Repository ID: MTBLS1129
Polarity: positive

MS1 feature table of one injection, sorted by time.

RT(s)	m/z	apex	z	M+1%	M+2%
241	671.389	2.9e4	-	-	-
241	690.651	2.9e4	-	-	-
241	599.701	2.7e4	-	-	-
242	681.415	1.2e5	-	-	-
242	545.334	9.9e4	-	-	-
242	550.738	9.5e4	-	-	-
242	560.524	9.3e4	-	-	-
242	681.668	9.2e4	-	-	-
242	935.566	8.9e4	3	122	-
242	564.927	8.6e4	-	-	-
242	697.906	8.2e4	-	-	-
242	562.124	8.1e4	-	-	-
242	697.658	7.8e4	-	-	-
242	920.889	7.6e4	3	134	-
242	561.523	6.6e4	-	-	-
242	558.322	5.6e4	-	-	-
242	562.323	4.4e4	-	-	-
242	697.408	3.8e4	-	-	-
242	549.515	3.8e4	-	-	-
242	686.397	3.5e4	-	-	-
242	557.745	1.2e5	-	-	-
242	570.153	1.1e5	-	-	-
242	569.327	1.1e5	-	-	-
242	701.923	1.1e5	2	105	-
242	570.930	1.1e5	-	-	-
242	692.673	1.1e5	-	-	-
242	701.438	9.5e4	-	-	-
242	554.343	9.1e4	-	-	-
242	573.730	8.7e4	-	-	-
242	708.661	8.0e4	2	77	-
242	567.128	8.0e4	-	-	-
242	571.130	7.4e4	-	-	-
242	553.941	7.2e4	-	-	-
242	567.327	6.8e4	-	-	-
242	708.182	6.1e4	-	-	-
242	565.924	6.0e4	-	-	-
242	699.410	4.9e4	-	-	-
242	583.332	4.6e4	-	-	-
242	653.059	3.2e4	-	-	-
242	643.730	3.2e4	-	-	-
